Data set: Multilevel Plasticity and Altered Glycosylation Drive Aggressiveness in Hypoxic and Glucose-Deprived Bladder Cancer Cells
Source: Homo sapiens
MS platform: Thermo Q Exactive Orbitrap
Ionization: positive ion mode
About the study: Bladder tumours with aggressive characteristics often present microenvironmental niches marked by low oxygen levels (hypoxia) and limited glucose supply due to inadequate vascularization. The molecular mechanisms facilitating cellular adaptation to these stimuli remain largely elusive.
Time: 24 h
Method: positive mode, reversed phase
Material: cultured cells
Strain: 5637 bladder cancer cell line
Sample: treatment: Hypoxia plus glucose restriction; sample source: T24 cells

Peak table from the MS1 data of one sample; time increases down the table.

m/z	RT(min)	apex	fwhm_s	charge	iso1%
169.0059	0.98	2.0e5	10	-	-
86.0264	0.98	1.7e5	12	-	-
203.0066	0.98	1.6e5	10	-	-
174.0342	0.98	1.2e5	8	-	-
114.0404	0.98	1.1e5	10	-	-
77.0211	0.98	1.0e5	9	-	-
190.9896	0.98	9.5e4	6	-	-
97.5343	0.98	8.8e4	9	-	-
189.0005	0.98	7.7e4	8	-	-
191.9346	0.98	6.8e4	13	-	-
156.1384	0.98	6.6e4	14	-	-
114.1242	0.98	6.4e4	13	-	-
116.0290	1.00	2.8e5	13	-	-
104.9638	1.00	2.6e5	14	-	-
299.9143	1.00	1.6e5	14	-	-
136.0342	1.00	1.5e5	23	-	-
110.5222	1.00	1.5e5	12	-	-
261.8875	1.00	1.1e5	13	-	-
157.0553	1.00	1.1e5	9	-	-
283.9423	1.00	9.9e4	8	-	-
168.9826	1.00	8.4e4	5	-	-
165.9829	1.00	6.3e4	8	-	-
210.9438	1.00	6.0e4	8	-	-
153.9933	1.02	3.4e5	13	-	-
93.0133	1.02	3.1e5	18	-	-
94.0457	1.02	3.0e5	14	-	-
173.9849	1.02	2.9e5	25	-	-
193.0653	1.02	2.9e5	154	-	-
109.5220	1.02	2.8e5	13	-	-
116.9862	1.02	2.4e5	26	-	-
152.9949	1.02	2.4e5	12	-	-
129.0524	1.02	2.0e5	19	-	-
130.9767	1.02	1.6e5	10	-	-
109.0225	1.02	1.3e5	9	-	-
158.0124	1.02	1.1e5	62	-	-
111.0395	1.02	1.1e5	9	-	-
92.5229	1.02	1.0e5	8	-	-
139.0187	1.02	1.0e5	17	-	-
318.8863	1.02	9.9e4	8	-	-
150.9511	1.02	9.7e4	10	-	-
